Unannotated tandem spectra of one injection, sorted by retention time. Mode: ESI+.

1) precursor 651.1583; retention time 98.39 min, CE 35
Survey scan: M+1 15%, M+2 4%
strong (>30%): 271.124 519.123
medium (5-30%): 433.182
weak (<5%): 632.539 475.223 565.150

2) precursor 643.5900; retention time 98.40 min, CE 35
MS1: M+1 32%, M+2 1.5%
strong (>30%): 627.359
medium (5-30%): 626.279 601.039 583.481 372.915 608.156
weak (<5%): 442.287 264.286 531.059

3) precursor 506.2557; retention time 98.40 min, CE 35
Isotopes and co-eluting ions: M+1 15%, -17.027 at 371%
strong (>30%): 488.382 300.907
medium (5-30%): 242.253 461.217 462.033 411.151 203.195 359.436 447.697 349.363 464.316 248.963 446.650 277.336 243.108 431.057 487.215 490.215 217.777 439.286 463.121 497.014 270.188

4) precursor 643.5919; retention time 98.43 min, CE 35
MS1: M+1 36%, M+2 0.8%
strong (>30%): 627.443 626.470
medium (5-30%): 517.784 607.974 539.534
weak (<5%): 613.067 245.129 285.228 459.481

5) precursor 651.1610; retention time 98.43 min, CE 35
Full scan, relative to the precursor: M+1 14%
strong (>30%): 271.095 519.226
medium (5-30%): 565.108 633.274
weak (<5%): 632.414 433.257

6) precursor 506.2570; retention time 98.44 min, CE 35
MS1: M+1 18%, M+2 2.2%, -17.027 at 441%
strong (>30%): 470.730 475.067 488.493 492.503 246.912 295.157 301.068 478.453 209.124 471.395 357.014 249.242 146.988 268.981 419.265 439.244 361.170 340.188 201.033 291.326

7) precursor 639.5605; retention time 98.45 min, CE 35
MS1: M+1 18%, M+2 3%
strong (>30%): 389.307 621.653 406.800 620.971
medium (5-30%): 369.254 611.690 387.217 371.409 563.314 523.057 578.886 581.247 623.424 405.940 407.454 553.443 428.079 539.463 595.425 561.551
weak (<5%): 513.290 429.180 205.217 453.256

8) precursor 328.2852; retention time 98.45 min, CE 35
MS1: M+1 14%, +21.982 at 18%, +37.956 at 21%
strong (>30%): 282.221 310.223
medium (5-30%): 309.253 286.209 250.219 268.181 214.192
weak (<5%): 249.218 227.090

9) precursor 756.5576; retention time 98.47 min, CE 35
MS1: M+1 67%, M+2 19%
strong (>30%): 737.521 388.990 738.471 415.361 722.696 472.299 356.296 473.552 702.627 395.413 374.388 361.222 689.494
medium (5-30%): 678.662 486.583 545.692 625.449 713.831 569.121 636.129 682.123 680.480 599.199 338.098 721.603 575.711 706.294 612.544 483.476 699.579 563.545 215.961 728.435 400.069

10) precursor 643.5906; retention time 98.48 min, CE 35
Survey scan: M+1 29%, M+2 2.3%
strong (>30%): 627.419 626.678
medium (5-30%): 459.032 539.350 598.187 608.318 301.166 606.408
weak (<5%): 335.367

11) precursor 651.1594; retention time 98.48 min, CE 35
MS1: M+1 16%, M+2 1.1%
strong (>30%): 271.083 519.156
medium (5-30%): 433.205 565.135 632.599 633.547

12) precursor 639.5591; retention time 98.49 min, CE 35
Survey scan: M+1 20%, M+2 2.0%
strong (>30%): 389.344 621.551 406.882
medium (5-30%): 611.669 387.295 371.323 369.351 425.432 431.128 593.184 595.317 473.981 447.196 581.433
weak (<5%): 486.042 604.784

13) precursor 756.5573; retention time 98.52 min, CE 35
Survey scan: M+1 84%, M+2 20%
strong (>30%): 738.474 737.671 661.464
medium (5-30%): 457.100 577.407 499.849 449.279 650.211 665.938 526.318 575.739 643.080 372.932 663.331 583.336 608.767 728.255 336.258 646.339 465.078 680.861 380.133 621.501 699.588 234.915

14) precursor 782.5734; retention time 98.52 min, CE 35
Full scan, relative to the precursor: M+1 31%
strong (>30%): 764.625 773.281
medium (5-30%): 649.364 373.209 751.982 399.126 721.808 726.771 720.467 659.214 765.458 681.653 746.036 606.629 502.519 578.904 719.255 713.201 747.183 571.313 625.407 550.481 313.132 754.332 650.892 544.312 549.483 504.667 568.362 747.801 763.556 325.081 741.500 365.199 617.553 668.445

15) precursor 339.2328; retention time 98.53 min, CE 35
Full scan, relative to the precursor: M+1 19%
strong (>30%): 229.159 283.305 321.199 269.192 241.132 297.212 189.099 203.131 255.263 151.052 243.146 215.156
medium (5-30%): 201.131 245.243 257.270 217.168 163.094 191.101 311.143 205.224 134.992 227.184 149.135 177.093 107.078 322.277 231.153 123.062 174.990 324.247 121.008 147.123 187.134 165.039 137.119 304.360

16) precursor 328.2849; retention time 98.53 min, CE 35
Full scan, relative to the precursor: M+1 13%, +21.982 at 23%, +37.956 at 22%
strong (>30%): 282.298 310.327
medium (5-30%): 309.253 286.335
weak (<5%): 250.292 249.260 268.276

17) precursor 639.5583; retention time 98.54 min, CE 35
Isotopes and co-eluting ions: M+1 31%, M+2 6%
strong (>30%): 621.535 389.327 406.920 611.606
medium (5-30%): 581.462 387.207 249.107 547.459 371.371 347.157 205.176 554.215
weak (<5%): 568.447 430.472 563.269 491.529

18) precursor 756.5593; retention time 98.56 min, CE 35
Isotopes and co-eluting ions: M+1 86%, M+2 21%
strong (>30%): 738.431 737.455 487.506 686.219
medium (5-30%): 577.472 598.641 709.596 684.442 667.938 636.466 563.266 499.310 678.864 677.663 426.190 485.868 600.488 674.702 696.252 489.833 249.294 362.303 670.333 449.524 713.216 641.882 489.099 490.845 271.035 445.216 573.133 531.574 719.058 254.191 705.061 726.508

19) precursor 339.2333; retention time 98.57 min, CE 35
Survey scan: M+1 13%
strong (>30%): 283.256 229.130 269.184 321.265 241.133 203.116 255.127 189.100 150.994 297.333 243.106 215.207
medium (5-30%): 201.209 257.261 245.233 217.066 231.185 324.321 191.101 187.148 227.184 311.257 177.136 163.059 149.049 135.122 296.349 175.157 219.213 122.959 205.156 320.258 295.302 165.165 145.089 256.247

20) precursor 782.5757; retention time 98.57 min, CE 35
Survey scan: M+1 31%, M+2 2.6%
strong (>30%): 764.579 754.237 736.555 684.672 603.566 683.584
medium (5-30%): 714.210 444.813 457.307 452.025 375.219 519.680 644.514 539.752 722.729 702.178 733.764 745.211 602.547 746.993 309.187 502.665 572.533 627.058 766.982 479.292 629.998 543.307 650.769 715.687 765.468 531.858 696.373 763.431 690.815 636.633

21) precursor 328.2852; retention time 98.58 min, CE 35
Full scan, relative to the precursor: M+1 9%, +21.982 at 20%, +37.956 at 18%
strong (>30%): 282.275 310.240
medium (5-30%): 309.264 286.264 250.297
weak (<5%): 228.138 268.228 131.007

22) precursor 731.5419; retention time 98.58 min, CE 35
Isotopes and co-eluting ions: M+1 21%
strong (>30%): 713.337 582.216
medium (5-30%): 699.270 637.215 475.458 698.204 589.543 316.342 309.138 678.467 672.899 508.331 695.020 657.203 641.269 291.279 554.474 477.329 602.127 536.812 369.719 541.073 687.568 631.492 532.038 550.646 468.502 217.185 460.231 467.480 640.417 436.656 224.978

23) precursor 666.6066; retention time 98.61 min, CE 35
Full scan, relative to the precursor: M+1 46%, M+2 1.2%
strong (>30%): 649.254
medium (5-30%): 625.677 623.856 635.683 457.337 397.036 415.192 417.679 554.495 534.890 373.266 607.100 286.884 547.138 589.940 649.875 469.064
weak (<5%): 449.350 189.093 602.928 495.249 344.211 458.384 289.118 342.952 455.465

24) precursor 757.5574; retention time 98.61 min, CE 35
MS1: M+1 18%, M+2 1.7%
strong (>30%): 739.438 251.020 703.245 721.705
medium (5-30%): 722.714 458.911 500.108 740.180 413.254 380.294 216.131 575.584 637.299 544.724 738.247 707.614 505.379 525.511 555.279 725.414 669.712 533.321 697.576 341.366 487.298 493.243 601.786 655.531 289.285 510.145 696.647 677.592 683.671 239.130 528.584 559.259

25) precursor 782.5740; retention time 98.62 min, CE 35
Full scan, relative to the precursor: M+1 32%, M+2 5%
strong (>30%): 764.564
medium (5-30%): 456.535 736.065 693.496 560.696 706.545 669.729 512.372 527.185 629.604 756.793 483.033 484.719 417.162 315.680 630.610 752.503 520.546 393.178 687.656 599.695 653.033 663.163 502.293 763.214 641.658 711.801 274.081 645.561

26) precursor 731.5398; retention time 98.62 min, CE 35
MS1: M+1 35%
strong (>30%): 713.309
medium (5-30%): 631.440 627.338 213.010 348.302 687.459 523.477 569.307 543.156 476.185 695.168 442.290 481.351 425.482 528.733 713.995 454.074 524.569 589.426 441.001 286.910 460.491 629.093 325.379 541.518 670.440 357.206
weak (<5%): 614.142

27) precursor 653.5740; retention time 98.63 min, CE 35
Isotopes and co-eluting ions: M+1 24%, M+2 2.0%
strong (>30%): 383.353 636.128 636.748 401.283
medium (5-30%): 389.470 522.240 369.299 201.162 355.310 326.945 243.175 229.071 609.170 605.181 520.181 385.309 407.124 272.243 299.685 219.100 327.651 484.416 356.288 191.880
weak (<5%): 426.177 456.229 313.823 402.330 233.058 305.253 341.173

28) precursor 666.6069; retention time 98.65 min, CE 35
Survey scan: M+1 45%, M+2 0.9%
strong (>30%): 649.267 650.097
medium (5-30%): 389.370 623.481 491.577 493.660 631.438 505.339 547.447 577.641 415.418 560.831 458.873 535.103 625.388 607.412 609.427 503.616 200.935 479.099 307.169 509.250 203.226 341.092 442.991 581.437 495.305 533.471 567.262 537.692 621.791 637.730 271.200 283.144 356.393 445.301

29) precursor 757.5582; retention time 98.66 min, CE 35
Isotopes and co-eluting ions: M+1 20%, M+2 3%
strong (>30%): 739.706 738.971
medium (5-30%): 714.292 287.228 473.320 478.949 662.595 659.439 393.721 301.218 326.922 730.282 614.631 612.731 729.366 497.705 697.752 374.269 443.238 523.593 658.157 296.870 567.157 609.516 220.890 365.038 613.334 623.588 669.188 509.352 519.441 615.860 684.794 507.491 682.195 558.574

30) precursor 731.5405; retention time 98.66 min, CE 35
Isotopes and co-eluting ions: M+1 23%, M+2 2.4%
strong (>30%): 713.305 695.311
medium (5-30%): 628.196 712.512 475.417 406.283 560.203 577.450 517.276 613.218 457.506 505.568 633.870 671.227 384.375 462.651 609.991 689.317 651.826 708.751 435.670 706.190 569.436 444.327 580.156 661.567 442.082 609.285 417.134 582.125 631.839 433.525

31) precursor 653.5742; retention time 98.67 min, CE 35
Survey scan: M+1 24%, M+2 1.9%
strong (>30%): 383.338 636.693
medium (5-30%): 369.387 401.188 355.039 327.388 384.264 200.978 333.285 219.074 635.738 443.717 356.397 271.057 272.117 404.071 370.263 233.111 609.240 323.286 205.132 624.636 481.336 600.770 608.614 188.822 370.893 311.244 301.029 483.339 273.073 416.410
weak (<5%): 406.769 573.267 576.821 261.156

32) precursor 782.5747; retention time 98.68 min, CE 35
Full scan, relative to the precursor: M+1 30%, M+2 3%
strong (>30%): 765.549
medium (5-30%): 326.236 277.046 736.901 520.124 462.227 522.466 463.249 409.201 525.237 609.307 668.445 702.752 531.121 610.770 589.591 639.258 478.328 727.735 323.273 331.190 593.334 629.134 545.042 664.219 524.077 423.700 503.756 642.606 621.288 434.400 750.477

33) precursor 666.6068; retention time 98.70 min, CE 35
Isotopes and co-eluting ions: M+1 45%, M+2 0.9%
strong (>30%): 648.361 536.206 649.474 630.432 631.457
medium (5-30%): 581.483 286.979 592.591 656.810 433.673 347.991 362.186 634.814 623.570 335.370 607.132 609.204 353.198 310.957 461.319 594.535 540.443 554.694 635.909 379.462 559.556 463.925 506.151 465.513 579.123 556.375 527.920 508.305 608.572 643.152 639.867

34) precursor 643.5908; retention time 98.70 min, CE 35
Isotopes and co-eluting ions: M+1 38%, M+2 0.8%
strong (>30%): 625.552
medium (5-30%): 624.269 355.135 626.554 486.590 411.192 621.930 372.271 423.398 447.321 499.803 306.999 408.872
weak (<5%): 604.485 355.766 565.677 287.225 586.037 427.098 501.680 515.226

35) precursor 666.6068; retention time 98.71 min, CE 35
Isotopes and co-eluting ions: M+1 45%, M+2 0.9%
strong (>30%): 649.640
medium (5-30%): 621.475 497.362 569.880 626.159 395.145 597.215 519.317 620.851 417.436 488.074 462.761 549.435 625.209 511.956 237.278 635.867 457.324 581.331 471.479 367.413 415.240
weak (<5%): 646.384 614.134 253.056 624.385 469.549 255.127 311.356 428.483 270.291 542.962 406.046

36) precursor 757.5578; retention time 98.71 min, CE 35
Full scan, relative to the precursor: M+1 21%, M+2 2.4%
strong (>30%): 739.155 739.772 659.633 595.435 386.424
medium (5-30%): 710.610 367.182 669.605 733.616 331.263 403.477 721.334 489.225 535.080 670.472 397.458 625.617 703.668 322.260 617.287 575.537 658.439 506.464 287.217 384.101 580.533 713.357 661.633 725.442 631.559 740.406 389.476 708.544 501.316 643.500 727.377

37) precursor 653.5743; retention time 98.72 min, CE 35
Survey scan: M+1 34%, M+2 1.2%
strong (>30%): 383.344 636.631 201.118
medium (5-30%): 401.279 355.365 635.532 389.331 272.188 333.245 219.127 613.319 618.458 319.222 443.438 220.157 430.289 390.227 402.338 191.138 439.002 215.160 521.199 550.192 299.294 271.034 403.325 605.391 341.273
weak (<5%): 246.877 308.787 313.303 228.998 243.097 318.269 359.347 187.140

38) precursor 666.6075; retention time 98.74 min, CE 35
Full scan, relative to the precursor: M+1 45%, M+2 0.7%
strong (>30%): 648.575 472.333
medium (5-30%): 417.698 536.639 607.832 564.221 657.599 625.778 266.140 443.670 597.450 312.381 619.583 647.841 291.812 638.368 649.479 511.443 392.378 546.576 399.368 495.320 277.233 239.256 396.018 558.281 460.498 520.261 553.492 634.411 435.838 579.404 610.273 518.455 524.757 509.223

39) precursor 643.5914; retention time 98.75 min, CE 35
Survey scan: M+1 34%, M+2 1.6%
strong (>30%): 625.609 626.419
medium (5-30%): 430.416 613.351 608.308 335.358 425.454 565.166 607.574 583.305 559.518 421.336 526.374 481.245 483.821 597.956 399.098 497.332 576.262 341.984 609.463 388.085 361.287 372.244 611.319 597.116 261.228 269.096 354.795 205.169 590.278 233.233 584.654 543.667 563.734 282.354

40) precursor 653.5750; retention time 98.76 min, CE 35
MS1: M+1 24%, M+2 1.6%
strong (>30%): 635.663 383.352 521.291
medium (5-30%): 271.141 401.227 272.061 215.010 389.332 617.925 191.061 201.095 350.837 273.136 635.001 319.319 439.460 355.330 323.337 219.280 333.290 373.280 520.133 569.245 435.029 229.187 407.136 371.445 247.099 341.250
weak (<5%): 616.996 600.537 603.509 593.295 594.600 434.087 511.347

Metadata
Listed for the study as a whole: Petroselinum crispum, blank sample
Instrument: LTQ-FT (Thermo Fisher Scientific)
This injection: treatment: cultivation shelf grown, 15N labeled; organism: Petroselinum crispum; tissue: root; cultivar: Paramount
Dataset: LC-MS analysis of parsley
Repository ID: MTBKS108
